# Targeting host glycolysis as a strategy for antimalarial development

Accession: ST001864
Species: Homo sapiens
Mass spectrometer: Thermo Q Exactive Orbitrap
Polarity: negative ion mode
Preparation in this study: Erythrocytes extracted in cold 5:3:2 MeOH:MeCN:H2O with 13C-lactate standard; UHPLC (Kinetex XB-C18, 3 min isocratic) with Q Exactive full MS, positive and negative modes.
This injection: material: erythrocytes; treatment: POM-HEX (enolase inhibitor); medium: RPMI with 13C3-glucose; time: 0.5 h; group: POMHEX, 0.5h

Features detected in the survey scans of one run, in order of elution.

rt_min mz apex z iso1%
1.03 108.027 1.1e4 - -
1.03 121.050 9.7e3 - -
1.03 171.065 8.7e3 - -
1.03 141.054 8.5e3 - -
1.03 198.051 8.1e3 - -
1.03 83.026 7.6e3 - -
1.03 94.039 7.1e3 - -
1.03 165.029 7.0e3 - -
1.03 219.006 6.4e3 - -
1.05 106.917 9.7e3 - -
1.05 131.008 9.4e3 - -
1.05 219.098 9.3e3 - -
1.05 138.038 8.7e3 - -
1.05 207.967 7.8e3 - -
1.05 86.000 7.6e3 - -
1.05 176.933 7.5e3 - -
1.05 318.974 7.2e3 - -
1.05 130.094 6.4e3 - -
1.05 172.097 6.1e3 - -
1.07 304.060 1.1e4 - -
1.07 113.053 8.1e3 - -
1.07 143.008 7.0e3 - -
1.49 186.087 1.1e4 - -
1.60 125.071 1.1e4 - -
1.60 87.035 8.4e3 - -
1.61 194.981 1.1e4 - -
1.61 159.101 9.1e3 - -
1.61 111.044 7.8e3 - -
1.62 174.946 1.1e4 - -
1.62 142.995 8.0e3 - -
1.64 225.087 8.2e3 - -
1.69 333.950 9.4e3 - -
1.71 328.058 1.0e4 - -
1.73 155.106 1.0e4 - -
1.73 173.081 9.0e3 - -
1.73 169.122 8.0e3 - -
1.74 124.998 8.8e3 - -
1.74 134.969 8.2e3 - -
1.75 269.248 8.3e3 - -
1.78 88.010 7.5e3 - -
1.78 185.081 7.4e3 - -
1.81 393.962 1.0e4 - -
1.81 97.028 9.7e3 - -
1.81 118.968 7.9e3 - -
1.81 130.094 7.9e3 - -
1.83 163.050 7.4e3 - -
1.84 211.133 7.2e3 - -
1.86 260.104 7.8e3 - -
1.86 195.077 7.6e3 - -
1.88 116.042 1.1e4 - -
1.88 150.947 7.8e3 - -
1.90 193.061 7.6e3 - -
1.90 159.101 7.4e3 - -
1.91 123.044 7.8e3 - -
1.92 157.011 9.4e3 - -
1.92 200.173 8.7e3 - -
1.92 90.932 8.3e3 - -
1.92 118.931 7.8e3 - -
1.92 177.058 6.8e3 - -
1.94 83.031 1.0e4 - -
1.94 132.019 9.4e3 - -
1.94 169.122 9.1e3 - -
1.94 143.081 8.6e3 - -
1.94 130.094 8.5e3 - -
1.94 213.925 8.5e3 - -
1.94 203.990 8.2e3 - -
1.94 109.022 8.2e3 - -
1.94 151.061 7.9e3 - -
1.94 392.965 7.9e3 - -
1.94 232.997 7.8e3 - -
1.94 87.035 7.6e3 - -
1.94 185.056 7.3e3 - -
1.96 88.047 9.1e3 - -
1.96 163.039 7.8e3 - -
1.96 167.056 7.3e3 - -
1.98 212.978 1.1e4 - -
1.98 142.013 7.5e3 - -
1.99 187.071 9.9e3 - -
1.99 94.039 7.6e3 - -
2.00 168.029 7.2e3 - -
2.01 197.092 1.1e4 - -
2.01 148.039 7.3e3 - -
2.01 213.149 7.3e3 - -
2.04 125.023 8.9e3 - -
2.04 187.133 6.9e3 - -
2.04 242.220 6.4e3 - -
2.05 190.948 7.1e3 - -
2.07 178.050 8.1e3 - -
2.07 89.924 6.8e3 - -
2.08 144.040 9.7e3 - -
2.09 172.097 1.0e4 - -
2.09 177.058 8.2e3 - -
2.09 183.040 7.8e3 - -
2.09 260.104 7.7e3 - -
2.09 151.014 6.9e3 - -
2.11 118.968 7.8e3 - -
2.11 143.081 7.4e3 - -
2.11 270.942 6.8e3 - -
2.11 190.985 6.5e3 - -
2.12 167.056 9.6e3 - -
2.12 165.029 8.0e3 - -
2.12 184.035 7.1e3 - -
2.15 167.081 8.1e3 - -
2.16 130.094 8.4e3 - -
2.16 198.051 7.6e3 - -
2.17 118.049 8.6e3 - -
2.19 164.034 8.8e3 - -
2.19 171.065 7.7e3 - -
2.19 80.964 6.7e3 - -
2.20 151.061 1.1e4 - -
2.20 209.067 9.0e3 - -
2.20 80.000 8.3e3 - -
2.20 87.035 6.5e3 - -
2.21 225.087 1.0e4 - -
2.21 118.931 8.3e3 - -
2.21 207.105 7.0e3 - -
2.23 147.967 1.1e4 - -
2.23 155.070 9.0e3 - -
2.24 143.008 7.4e3 - -
2.24 157.969 7.0e3 - -
2.24 183.040 6.2e3 - -
2.25 213.925 6.0e3 - -
2.27 171.047 9.1e3 - -
2.27 116.923 7.3e3 - -
2.27 160.039 6.8e3 - -
2.28 157.097 9.3e3 - -
2.31 219.007 8.3e3 - -
2.31 143.081 7.8e3 - -
2.31 202.029 6.8e3 - -
2.31 116.958 6.7e3 - -
2.32 115.021 9.2e3 - -
2.32 170.027 8.6e3 - -
2.32 142.995 6.6e3 - -
2.33 260.104 8.4e3 - -
2.33 187.133 8.1e3 - -
2.33 190.948 8.0e3 - -
2.33 129.065 7.8e3 - -
2.33 86.000 7.6e3 - -
2.33 242.220 7.6e3 - -
2.33 94.039 7.5e3 - -
2.33 88.010 7.3e3 - -
2.33 210.921 7.2e3 - -
2.33 393.962 6.8e3 - -
2.34 264.160 8.5e3 - -
2.34 106.917 8.4e3 - -
2.34 133.013 7.3e3 - -
2.37 428.873 8.1e3 - -
2.37 192.077 6.9e3 - -
2.38 80.000 6.9e3 - -
2.42 119.008 1.1e4 - -
2.42 168.077 7.8e3 - -
2.42 163.039 6.9e3 - -
2.42 168.029 6.6e3 - -
2.44 223.028 7.7e3 - -
2.44 171.065 7.7e3 - -
2.45 185.056 7.9e3 - -
2.45 213.149 6.9e3 - -
2.45 167.081 6.8e3 - -
2.45 154.995 6.8e3 - -
2.47 106.979 1.0e4 - -
2.49 155.106 9.6e3 - -
2.49 123.044 8.9e3 - -
2.49 125.023 8.5e3 - -
2.50 209.067 9.1e3 - -
2.50 157.011 7.5e3 - -
2.50 159.065 7.4e3 - -
2.50 353.049 7.3e3 - -
2.50 183.004 6.8e3 - -
2.53 219.098 9.3e3 - -
2.53 214.071 9.1e3 - -
2.53 168.077 8.4e3 - -
2.53 116.919 7.8e3 - -
2.53 184.035 7.2e3 - -
2.53 113.053 7.0e3 - -
2.54 211.133 8.1e3 - -
2.54 235.961 8.0e3 - -
2.54 108.055 6.2e3 - -
2.56 207.105 9.8e3 - -
2.56 187.096 9.1e3 - -
2.56 101.006 8.9e3 - -
2.56 167.056 7.9e3 - -
2.56 88.010 7.5e3 - -
2.56 186.051 7.0e3 - -
2.56 193.061 6.2e3 - -
2.56 187.133 6.1e3 - -
2.57 237.973 8.2e3 - -
2.57 210.921 7.2e3 - -
2.57 61.988 6.7e3 - -
2.57 133.013 6.2e3 - -
2.58 171.047 7.6e3 - -
2.58 115.002 7.5e3 - -
2.60 74.031 6.2e3 - -
2.61 183.040 7.1e3 - -
2.62 140.081 7.5e3 - -
2.66 197.092 8.7e3 - -
2.66 264.160 8.5e3 - -
2.66 428.873 7.9e3 - -
2.68 123.044 8.9e3 - -
2.68 109.022 8.3e3 - -
2.68 142.086 7.8e3 - -
